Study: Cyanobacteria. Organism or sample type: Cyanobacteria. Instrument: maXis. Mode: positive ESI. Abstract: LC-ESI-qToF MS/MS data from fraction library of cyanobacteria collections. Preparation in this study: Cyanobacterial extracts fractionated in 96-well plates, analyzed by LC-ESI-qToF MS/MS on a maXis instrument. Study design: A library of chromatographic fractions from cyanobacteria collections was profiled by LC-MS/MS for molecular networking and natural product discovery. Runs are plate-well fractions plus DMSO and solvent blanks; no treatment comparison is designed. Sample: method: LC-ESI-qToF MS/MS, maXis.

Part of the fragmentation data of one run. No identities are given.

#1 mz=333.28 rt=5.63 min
#mass	rel. int.
53.28	0.05
107.05	0.06
120.05	0.05
121.07	0.04
125.14	0.05
151.07	0.08
160.07	0.04
177.08	0.06
181.08	0.05
187.14	0.05
205.08	0.05
217.15	0.04
221.58	0.04
232.92	0.05
241.97	0.05
243.88	0.05
254.10	0.05
255.20	0.05
256.88	0.06
257.75	0.05
263.08	0.05
263.12	0.06
267.17	0.05
270.65	0.05
274.18	0.06
283.73	0.07
285.89	0.05
287.60	0.06
291.19	0.04
296.04	0.05
308.04	0.04
312.91	0.06
326.86	0.05
331.19	0.10
331.22	0.14
333.20	1.00

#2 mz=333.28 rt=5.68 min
#mass	rel. int.
83.57	0.07
103.00	0.10
135.05	0.09
143.99	0.07
149.05	0.09
152.94	0.08
162.06	0.10
169.10	0.07
171.08	0.08
181.13	0.08
189.09	0.08
194.01	0.08
194.09	0.10
203.15	0.09
214.91	0.08
235.15	0.08
244.09	0.09
245.05	0.19
249.06	0.09
253.20	0.08
255.21	0.07
256.02	0.08
258.28	0.08
258.33	0.08
262.10	0.08
271.12	0.07
280.50	0.09
283.13	0.08
298.95	0.09
317.21	0.16
330.57	0.08
331.10	0.08
331.22	0.19
333.15	0.15
333.20	1.00
333.24	0.12

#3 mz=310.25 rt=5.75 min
#mass	rel. int.
90.98	0.02
125.88	0.03
131.08	0.03
153.16	0.03
156.13	0.03
156.95	0.03
177.14	0.03
180.07	0.02
184.05	0.02
187.00	0.02
194.12	0.03
203.08	0.03
203.50	0.03
204.89	0.02
205.00	0.03
215.92	0.03
226.95	0.02
239.84	0.03
240.19	0.03
245.15	0.03
249.22	0.03
251.14	0.02
251.19	0.03
253.47	0.03
254.10	0.03
257.16	0.03
262.57	0.02
271.25	0.03
273.15	0.02
274.27	0.03
275.00	0.02
279.56	0.02
285.07	0.03
306.22	0.03
310.13	0.03
310.18	1.00

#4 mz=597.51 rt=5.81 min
#mass	rel. int.
111.04	0.06
132.55	0.05
146.03	0.05
152.25	0.05
189.13	0.05
222.49	0.04
241.28	0.04
289.54	0.04
310.18	1.00
311.18	0.25
312.17	0.11
313.18	0.07
320.09	0.04
331.19	0.04
487.29	0.05
580.12	0.04
595.19	0.04
595.86	0.04

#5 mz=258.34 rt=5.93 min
#mass	rel. int.
50.83	0.04
84.01	0.04
98.01	0.04
108.78	0.05
117.84	0.05
121.65	0.04
123.12	0.05
124.99	0.04
126.11	0.04
133.07	0.04
140.92	0.04
174.95	0.05
178.53	0.06
178.98	0.05
179.14	0.05
179.18	0.05
184.03	0.05
202.04	0.05
203.58	0.04
213.11	0.05
214.91	0.05
219.09	0.04
220.82	0.05
221.98	0.04
222.13	0.05
226.04	0.06
226.43	0.04
230.96	0.04
231.46	0.05
235.65	0.05
240.20	0.04
245.53	0.05
252.73	0.06
256.26	0.10
256.30	0.27
258.28	1.00

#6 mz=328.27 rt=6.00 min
#mass	rel. int.
93.53	0.05
95.09	0.06
109.06	0.06
137.08	0.05
138.05	0.06
143.09	0.07
150.09	0.06
151.10	0.06
152.07	0.10
152.14	0.51
153.14	0.07
171.54	0.06
179.12	0.07
180.14	0.33
182.36	0.05
196.13	0.08
212.11	0.06
224.12	0.06
233.11	0.06
244.10	0.22
249.13	0.06
262.92	0.06
267.17	0.11
275.56	0.07
276.90	0.06
285.29	0.06
286.18	0.06
288.93	0.06
297.54	0.07
301.21	0.08
311.45	0.09
312.91	0.06
316.17	0.06
326.15	0.08
326.22	0.11
328.19	1.00

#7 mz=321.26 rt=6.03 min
#mass	rel. int.
108.10	0.04
127.09	0.04
135.07	0.04
144.47	0.04
147.11	0.05
156.14	0.04
159.98	0.05
167.10	0.04
176.11	0.05
187.47	0.06
203.07	0.05
214.96	0.05
219.10	0.05
221.07	0.04
227.98	0.04
229.05	0.05
236.17	0.04
237.62	0.04
253.09	0.05
255.65	0.04
257.92	0.04
260.18	0.05
266.43	0.05
273.87	0.05
276.16	0.05
278.16	0.04
284.41	0.05
286.50	0.04
291.20	0.05
304.32	0.05
305.68	0.05
307.38	0.04
319.16	0.05
319.34	0.04
321.18	1.00
321.27	0.07

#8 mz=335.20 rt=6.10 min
#mass	rel. int.
113.02	0.04
121.10	0.04
122.05	0.05
125.48	0.04
174.96	0.05
180.08	0.05
205.08	0.04
218.10	0.06
237.09	0.05
239.11	0.05
247.12	0.04
252.07	0.04
255.10	0.09
256.11	0.04
264.08	0.04
267.06	0.04
279.18	0.04
281.16	0.05
287.23	0.04
291.20	0.04
293.11	0.05
295.16	0.15
296.11	0.04
296.17	0.07
302.62	0.05
313.14	0.04
314.95	0.05
318.21	0.04
333.17	0.15
333.20	0.12
334.92	0.04
334.97	0.05
335.08	0.04
335.12	1.00
335.18	0.12
335.31	0.04

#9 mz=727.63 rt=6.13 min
#mass	rel. int.
122.92	0.05
133.09	0.04
158.95	0.04
205.08	0.06
210.09	0.04
226.98	0.04
243.07	0.05
262.92	0.04
284.87	0.04
295.20	0.05
301.14	0.04
319.09	0.04
321.16	0.05
343.15	0.11
345.13	0.05
377.11	0.04
379.25	0.04
403.22	0.05
413.28	0.04
414.20	0.05
430.90	0.05
443.24	0.05
451.24	0.05
465.98	0.04
503.29	0.05
545.39	0.05
554.25	0.06
568.03	0.04
601.31	0.04
625.63	0.06
626.29	0.05
640.53	0.05
647.54	0.05
712.71	0.06
727.46	1.00
727.57	0.06

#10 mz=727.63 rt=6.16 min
#mass	rel. int.
61.49	0.06
91.68	0.07
169.10	0.07
194.94	0.08
195.81	0.09
226.96	0.08
256.22	0.06
259.14	0.08
303.15	0.05
304.95	0.06
312.12	0.06
343.15	0.25
396.26	0.06
400.20	0.08
409.18	0.08
411.21	0.06
411.30	0.06
420.19	0.06
438.93	0.06
449.37	0.10
450.25	0.07
490.73	0.06
496.83	0.07
521.08	0.08
524.29	0.06
542.76	0.06
587.77	0.06
651.70	0.09
659.18	0.06
664.25	0.07
727.38	0.06
727.46	1.00
727.76	0.06

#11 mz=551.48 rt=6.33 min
#mass	rel. int.
56.01	0.02
165.09	0.02
189.06	0.02
191.37	0.02
201.14	0.02
218.07	0.02
218.12	0.02
225.22	0.02
251.10	0.02
251.16	0.02
252.07	0.02
262.92	0.02
267.11	0.02
270.12	0.02
270.99	0.02
287.16	0.02
289.14	0.02
304.16	0.02
306.27	0.02
319.15	0.02
330.14	0.02
336.86	0.02
343.15	0.02
344.45	0.02
346.91	0.02
357.49	0.02
387.17	0.02
401.20	0.02
465.25	0.02
466.28	0.02
478.82	0.02
481.28	0.02
487.00	0.02
494.27	0.02
523.74	0.02
551.35	1.00

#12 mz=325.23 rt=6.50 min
#mass	rel. int.
95.97	0.08
106.41	0.06
111.08	0.07
143.46	0.06
147.13	0.09
156.13	0.07
162.71	0.07
168.95	0.08
171.12	0.06
180.07	0.06
190.98	0.06
197.09	0.07
199.10	0.08
206.11	0.06
217.06	0.06
224.10	0.06
227.04	0.06
228.91	0.07
257.16	0.08
259.21	0.06
262.98	0.06
273.09	0.06
280.87	0.07
284.14	0.07
286.31	0.09
291.07	0.08
291.14	0.06
293.18	0.08
308.26	0.06
322.65	0.06
323.21	0.11
323.26	0.06
323.29	0.07
325.15	1.00
325.22	0.06
325.29	0.08

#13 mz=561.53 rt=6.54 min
#mass	rel. int.
126.30	0.07
158.97	0.06
160.08	0.06
174.26	0.10
177.11	0.07
195.10	0.07
218.03	0.08
220.93	0.07
226.95	0.07
270.86	0.07
277.15	0.08
278.21	0.07
288.92	0.12
289.93	0.09
317.18	0.07
326.17	0.08
331.16	0.08
331.21	0.08
341.10	0.08
345.12	0.07
363.14	0.08
368.23	0.09
373.87	0.07
374.21	0.11
387.13	0.07
396.24	0.09
403.21	0.07
409.84	0.10
410.84	0.07
424.90	0.11
427.11	0.08
436.96	0.08
465.21	0.08
528.49	0.11
559.38	0.08
561.40	1.00

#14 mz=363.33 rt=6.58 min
#mass	rel. int.
59.58	0.05
94.14	0.07
132.99	0.07
158.97	0.10
159.02	0.06
161.06	0.06
167.07	0.06
201.08	0.08
229.11	0.05
232.10	0.06
233.53	0.06
234.15	0.15
250.93	0.06
251.09	0.05
266.61	0.08
273.16	0.05
282.09	0.06
282.65	0.07
286.31	0.11
292.89	0.07
301.90	0.07
306.53	0.06
311.10	0.05
316.51	0.06
317.17	0.06
319.42	0.07
320.15	0.06
322.17	0.06
322.65	0.06
322.90	0.06
339.19	0.06
341.62	0.06
361.16	0.08
361.24	0.20
363.18	0.06
363.25	1.00

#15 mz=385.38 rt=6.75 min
#mass	rel. int.
100.08	0.10
124.99	0.08
139.03	0.11
148.12	0.10
155.03	0.09
167.83	0.09
177.13	0.08
183.06	0.08
183.10	0.08
193.08	0.08
193.10	0.08
197.02	0.08
246.56	0.09
255.14	0.11
267.16	0.08
269.67	0.09
287.31	0.08
296.12	0.08
305.21	0.09
316.85	0.10
318.94	0.09
323.26	0.08
325.21	0.09
327.15	0.08
343.16	0.10
343.23	0.11
359.12	0.08
360.89	0.08
367.21	0.08
370.00	0.08
383.22	0.15
383.29	0.09
385.17	0.17
385.24	0.08
385.29	1.00
385.38	0.12

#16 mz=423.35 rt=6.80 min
#mass	rel. int.
111.00	0.06
140.15	0.14
159.90	0.06
167.08	0.08
196.10	0.07
205.09	0.07
211.03	0.08
233.11	0.09
248.14	0.07
254.85	0.08
260.15	0.07
261.18	0.06
262.09	0.06
288.92	0.16
302.44	0.07
305.18	0.07
309.17	0.06
310.16	0.07
320.79	0.06
323.19	0.07
323.22	0.06
323.67	0.06
328.17	0.07
328.22	0.06
332.11	0.07
343.14	0.07
347.16	0.07
383.22	0.07
385.00	0.06
386.07	0.06
387.75	0.09
421.72	0.06
423.20	0.12
423.25	1.00
423.31	0.15
423.43	0.24

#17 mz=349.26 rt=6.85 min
#mass	rel. int.
99.05	0.07
100.08	0.05
130.58	0.06
135.06	0.05
146.80	0.04
152.11	0.08
175.11	0.06
181.08	0.17
196.02	0.05
211.09	0.04
213.13	0.05
217.14	0.06
232.11	0.04
235.12	0.05
238.99	0.05
241.13	0.04
243.67	0.04
249.14	0.04
256.42	0.05
261.01	0.04
268.12	0.05
270.16	0.05
271.14	0.04
277.18	0.04
284.25	0.04
287.36	0.05
288.92	0.06
289.16	0.04
300.91	0.04
315.14	0.04
315.17	0.05
318.03	0.04
321.87	0.04
346.27	0.04
349.18	1.00
349.26	0.06

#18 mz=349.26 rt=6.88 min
#mass	rel. int.
61.89	0.04
80.28	0.07
107.97	0.05
111.04	0.05
123.08	0.06
135.07	0.05
149.01	0.06
163.11	0.05
163.15	0.05
166.08	0.05
172.13	0.04
178.07	0.06
181.08	0.05
192.06	0.05
195.10	0.04
204.98	0.06
207.15	0.05
208.05	0.05
235.13	0.09
244.08	0.05
255.07	0.05
259.12	0.05
261.15	0.05
267.15	0.05
270.62	0.04
274.65	0.05
305.11	0.05
307.26	0.06
309.07	0.05
309.22	0.04
320.19	0.05
347.25	0.06
349.13	0.05
349.18	1.00
349.23	0.11
349.27	0.07

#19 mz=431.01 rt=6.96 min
#mass	rel. int.
62.68	0.05
143.08	0.05
178.08	0.05
216.37	0.06
222.13	0.04
226.95	0.05
238.42	0.04
259.09	0.04
269.16	0.05
272.95	0.04
285.15	0.04
291.08	0.04
311.29	0.11
322.21	0.04
341.09	0.04
379.94	0.04
389.22	0.04
391.11	1.00
392.11	0.19
410.11	0.04
429.31	0.12
430.87	0.05
431.28	0.09

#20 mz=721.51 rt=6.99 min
#mass	rel. int.
121.33	0.07
123.08	0.11
125.45	0.06
135.08	0.06
139.08	0.09
181.08	0.28
191.11	0.06
193.12	0.06
195.14	0.22
237.11	0.06
238.12	0.08
239.13	0.08
247.03	0.06
343.91	0.05
349.18	0.14
350.18	0.11
351.19	0.08
353.23	0.19
354.15	0.17
354.23	0.16
355.12	0.07
355.28	0.08
356.12	0.07
357.16	0.08
358.13	0.07
358.18	0.07
359.22	0.06
391.10	1.00
391.20	0.06
392.11	0.14
407.07	0.07
433.21	0.06
454.85	0.05
462.84	0.06
549.21	0.08
701.20	0.06

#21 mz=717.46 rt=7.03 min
#mass	rel. int.
98.64	0.07
108.33	0.06
109.06	0.07
114.72	0.08
139.07	0.12
143.10	0.06
152.81	0.06
181.08	0.27
182.09	0.07
195.13	0.26
231.77	0.07
238.12	0.06
239.12	0.08
249.11	0.06
253.20	0.08
280.17	0.06
281.31	0.07
289.96	0.07
319.93	0.07
323.90	0.06
347.22	0.06
349.17	0.31
351.22	0.10
353.23	0.16
388.85	0.06
391.10	1.00
392.11	0.27
432.13	0.08
449.15	0.06
547.25	0.07
549.20	0.09
561.27	0.06
577.14	0.06
607.32	0.07
630.82	0.06
668.42	0.07

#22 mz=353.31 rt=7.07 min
#mass	rel. int.
57.05	0.07
61.55	0.08
127.36	0.09
137.06	0.09
139.07	0.13
147.60	0.07
156.14	0.07
159.08	0.08
169.08	0.08
174.10	0.07
181.08	1.00
182.08	0.16
191.17	0.07
193.12	0.07
195.14	0.18
197.06	0.07
199.09	0.13
216.94	0.10
220.93	0.12
226.95	0.07
239.12	0.08
240.13	0.07
241.10	0.07
257.02	0.08
267.10	0.07
286.99	0.07
287.12	0.07
288.92	0.24
311.21	0.08
311.48	0.08
313.21	0.12
313.88	0.07
334.14	0.07
336.23	0.07
351.19	0.08
351.25	0.18

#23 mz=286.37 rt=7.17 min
#mass	rel. int.
49.30	0.02
77.90	0.02
78.21	0.02
89.22	0.02
95.08	0.02
142.67	0.02
145.10	0.02
148.04	0.02
164.25	0.02
168.97	0.02
172.09	0.02
185.13	0.02
191.09	0.02
199.02	0.02
199.69	0.02
204.97	0.02
217.12	0.02
218.10	0.02
220.94	0.02
225.01	0.02
232.06	0.02
232.92	0.02
239.97	0.02
242.56	0.02
250.16	0.02
252.55	0.02
253.20	0.02
261.08	0.02
268.30	0.02
269.27	0.02
280.66	0.02
284.29	0.02
284.33	0.14
286.16	0.02
286.21	0.02
286.31	1.00

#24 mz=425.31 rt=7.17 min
#mass	rel. int.
62.07	0.10
74.83	0.09
108.05	0.09
109.10	0.08
150.15	0.07
157.11	0.08
161.05	0.07
167.06	0.07
182.11	0.07
196.08	0.11
207.06	0.07
207.11	0.08
207.17	0.07
218.10	0.07
220.93	0.07
224.92	0.08
248.16	0.07
249.93	0.09
252.07	0.06
253.01	0.09
259.13	0.08
264.16	0.08
279.07	0.07
281.14	0.06
288.93	0.14
311.16	0.07
325.19	0.07
343.14	0.07
349.17	0.07
350.89	0.06
365.19	0.17
365.22	0.06
407.31	0.07
413.19	0.08
423.24	0.08
425.21	1.00

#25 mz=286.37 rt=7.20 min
#mass	rel. int.
97.07	0.06
98.09	0.05
122.01	0.05
145.10	0.06
147.03	0.04
155.65	0.04
170.34	0.05
175.12	0.04
178.08	0.05
181.09	0.05
201.56	0.04
205.22	0.05
220.93	0.06
225.08	0.06
229.08	0.07
239.19	0.04
240.84	0.06
242.19	0.04
243.05	0.05
266.12	0.05
268.30	0.06
269.29	0.05
284.26	0.05
284.29	0.04
284.33	0.14
286.31	1.00

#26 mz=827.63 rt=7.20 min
#mass	rel. int.
281.14	0.05
365.19	0.11
425.21	1.00
426.22	0.32
427.22	0.04

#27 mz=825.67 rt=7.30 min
#mass	rel. int.
226.96	0.06
233.07	0.04
251.63	0.05
265.12	0.05
294.94	0.05
301.18	0.05
329.25	0.04
349.18	0.24
350.19	0.05
365.19	0.17
423.25	0.20
424.25	0.17
425.02	0.04
425.21	1.00
426.22	0.53
426.27	0.06
427.22	0.11
428.26	0.04
428.30	0.04
450.28	0.05
460.86	0.04
471.08	0.04
481.14	0.05
539.22	0.05
548.50	0.04
687.86	0.04
823.53	0.05

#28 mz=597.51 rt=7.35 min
#mass	rel. int.
78.66	0.13
112.73	0.09
119.02	0.11
133.05	0.11
137.10	0.14
163.15	0.12
166.59	0.09
174.04	0.08
187.11	0.08
226.96	0.09
228.10	0.65
263.12	0.10
276.79	0.08
290.68	0.11
291.16	0.08
297.13	0.08
301.58	0.08
308.88	0.09
310.12	0.12
310.18	1.00
311.18	0.29
312.26	0.12
325.27	0.07
331.22	0.09
335.09	0.10
349.21	0.09
367.18	0.09
371.16	0.06
398.93	0.13
439.28	0.09
474.83	0.08
500.80	0.08
515.03	0.09
519.27	0.10
566.79	0.08
597.37	0.08

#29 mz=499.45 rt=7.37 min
#mass	rel. int.
105.30	0.08
107.96	0.07
109.03	0.08
135.12	0.07
155.11	0.09
159.06	0.09
181.08	0.09
211.11	0.07
226.95	0.30
236.05	0.07
274.08	0.13
283.11	0.08
286.10	0.07
292.93	0.07
301.07	0.08
309.62	0.08
313.17	0.10
315.61	0.08
316.27	0.07
320.63	0.09
322.59	0.08
359.21	0.07
362.93	0.07
368.87	0.07
373.15	0.07
386.16	0.08
401.90	0.07
425.22	0.10
439.28	0.28
440.28	0.14
446.29	0.08
459.35	0.17
460.35	0.09
465.73	0.08
496.27	0.07
499.34	1.00

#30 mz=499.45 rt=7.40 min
#mass	rel. int.
125.02	0.09
134.06	0.08
158.96	0.10
171.89	0.11
184.89	0.14
188.12	0.07
191.07	0.10
209.11	0.08
226.95	0.36
255.09	0.09
287.21	0.08
288.16	0.08
299.21	0.09
338.89	0.08
349.69	0.09
370.25	0.08
383.26	0.08
391.84	0.08
406.01	0.08
419.24	0.09
431.19	0.09
439.28	0.45
440.27	0.16
440.32	0.08
458.69	0.09
459.35	0.08
460.40	0.08
473.23	0.10
474.14	0.08
474.75	0.08
481.25	0.09
496.29	0.08
497.31	0.10
499.14	0.08
499.34	1.00
499.54	0.08

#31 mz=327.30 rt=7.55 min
#mass	rel. int.
107.09	0.06
133.10	0.05
138.05	0.04
161.67	0.05
161.78	0.04
173.07	0.04
177.16	0.05
180.11	0.06
199.11	0.06
203.17	0.04
217.91	0.04
221.14	0.05
228.10	0.04
233.90	0.06
247.88	0.04
257.11	0.04
260.93	0.07
265.13	0.05
266.15	0.06
270.88	0.04
273.41	0.06
276.94	0.05
280.93	0.05
281.92	0.04
283.87	0.04
285.28	0.04
286.31	0.11
287.32	0.06
294.68	0.05
307.27	0.05
309.12	0.06
310.25	0.05
325.21	0.09
327.10	0.05
327.23	1.00
327.34	0.07

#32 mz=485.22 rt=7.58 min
#mass	rel. int.
107.29	0.03
140.07	0.05
156.97	0.03
172.04	0.06
183.10	0.03
195.11	0.04
203.18	0.03
217.09	0.04
237.10	0.03
266.18	0.04
266.33	0.05
271.03	0.04
273.11	0.03
280.02	0.04
287.12	0.05
305.89	0.04
308.90	0.05
311.04	0.03
357.20	0.04
368.19	0.04
369.22	0.03
374.16	0.04
382.86	0.03
387.22	0.03
401.19	0.04
418.89	0.03
453.93	0.03
466.29	0.03
468.06	0.03
485.11	1.00
485.23	0.03

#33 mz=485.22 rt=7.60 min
#mass	rel. int.
63.90	0.01
131.11	0.01
140.07	0.01
165.13	0.01
171.03	0.01
171.12	0.01
172.04	0.02
181.08	0.02
183.10	0.01
199.65	0.01
219.10	0.01
223.10	0.02
254.28	0.01
259.75	0.01
283.98	0.01
287.11	0.01
287.87	0.01
300.67	0.01
301.18	0.01
306.89	0.01
308.99	0.01
310.19	0.01
333.87	0.01
354.73	0.01
363.30	0.01
381.92	0.01
382.98	0.01
385.16	0.02
398.90	0.01
451.70	0.01
467.78	0.01
482.25	0.02
482.31	0.01
483.29	0.02
485.11	1.00
485.39	0.01

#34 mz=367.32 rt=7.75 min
#mass	rel. int.
116.05	0.02
122.91	0.01
131.08	0.01
137.06	0.01
153.06	0.01
155.06	0.01
156.14	0.02
157.04	0.01
172.12	0.01
181.09	0.02
183.11	0.01
187.44	0.01
221.76	0.01
235.71	0.01
251.08	0.01
253.08	0.02
265.12	0.01
269.26	0.01
288.01	0.01
290.67	0.02
292.26	0.01
301.20	0.02
305.14	0.01
310.12	0.04
314.89	0.01
319.60	0.01
325.15	0.01
325.21	0.04
325.87	0.01
327.23	0.04
328.23	0.02
338.12	0.05
346.65	0.01
365.19	0.04
367.12	0.01
367.24	1.00

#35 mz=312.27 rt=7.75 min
#mass	rel. int.
137.07	0.06
162.02	0.07
173.30	0.07
180.13	0.07
194.12	0.06
198.14	0.08
208.41	0.05
228.10	1.00
228.15	0.08
229.10	0.14
230.09	0.10
242.09	0.06
246.11	0.06
269.25	0.05
282.12	0.06
293.21	0.05
310.14	0.07
310.18	0.34
310.22	0.08
310.25	0.07
310.28	0.07
312.20	0.05

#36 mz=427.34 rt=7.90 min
#mass	rel. int.
47.28	0.07
72.39	0.09
123.06	0.08
128.14	0.07
140.05	0.09
146.10	0.08
155.00	0.09
158.95	0.08
174.10	0.08
182.09	0.08
193.20	0.10
211.10	0.09
220.93	0.09
226.95	0.21
233.08	0.10
251.03	0.10
269.11	0.08
274.96	0.08
276.13	0.09
281.15	0.09
281.35	0.09
288.92	0.19
305.23	0.09
325.09	0.07
328.15	0.07
333.56	0.09
351.22	0.08
362.17	0.09
386.53	0.08
423.77	0.07
424.43	0.08
425.21	0.20
425.24	0.20
425.33	0.09
425.37	0.08
427.24	1.00

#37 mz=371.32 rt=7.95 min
#mass	rel. int.
66.18	0.16
91.98	0.16
113.07	0.20
114.07	0.20
147.11	0.22
155.07	0.30
181.08	1.00
183.10	0.67
184.10	0.16
201.13	0.26
211.13	0.15
215.53	0.16
224.20	0.16
231.93	0.15
241.17	0.15
258.14	0.16
271.14	0.19
273.15	0.18
289.12	0.20
289.15	0.17
310.12	0.40
327.23	0.36
328.23	0.59
329.24	0.32
337.50	0.19
338.12	0.48
339.12	0.39
346.24	0.36
347.53	0.17
352.18	0.18
362.57	0.21
368.21	0.17
369.26	0.17
371.01	0.16
371.15	0.72
371.22	0.44

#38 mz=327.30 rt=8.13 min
#mass	rel. int.
88.90	0.06
122.05	0.07
125.35	0.05
137.01	0.06
137.10	0.08
156.14	0.09
163.04	0.06
191.61	0.08
194.94	0.07
195.13	0.06
197.90	0.05
205.47	0.07
208.90	0.06
214.00	0.06
215.03	0.07
217.08	0.06
232.61	0.08
243.21	0.05
264.88	0.06
268.27	0.07
273.04	0.07
276.16	0.06
286.30	0.11
291.27	0.05
298.10	0.09
304.87	0.06
308.14	0.06
309.25	0.06
311.18	0.07
322.82	0.07
325.16	0.14
325.23	0.06
325.27	0.06
325.36	0.05
327.15	0.10
327.23	1.00

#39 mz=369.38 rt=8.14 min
#mass	rel. int.
59.22	0.06
74.81	0.05
85.64	0.05
102.98	0.06
155.07	0.05
156.14	0.07
157.06	0.05
181.09	0.10
184.10	0.06
241.50	0.06
258.28	0.05
287.85	0.05
301.55	0.05
310.13	0.06
321.12	0.08
322.04	0.06
326.29	0.06
327.23	1.00
328.23	0.42
329.23	0.08
338.11	0.12
340.00	0.06
343.11	0.05
345.24	0.21
346.24	0.10
347.24	0.06
351.29	0.06
367.24	0.06
367.30	0.05
369.26	0.12
369.30	0.19
369.35	0.06
369.38	0.05

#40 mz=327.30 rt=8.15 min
#mass	rel. int.
141.09	0.02
163.07	0.01
168.95	0.01
184.13	0.01
207.21	0.02
209.00	0.02
225.60	0.02
228.01	0.02
233.21	0.02
235.88	0.02
238.10	0.01
261.62	0.02
262.92	0.02
264.65	0.02
267.58	0.02
280.23	0.01
281.64	0.02
286.30	0.02
286.41	0.02
287.08	0.01
287.23	0.02
292.18	0.02
292.26	0.02
293.25	0.01
293.59	0.02
293.68	0.02
300.25	0.01
303.21	0.02
310.47	0.02
313.20	0.01
325.24	0.02
325.27	0.01
326.95	0.02
327.23	1.00
327.29	0.02
327.39	0.02
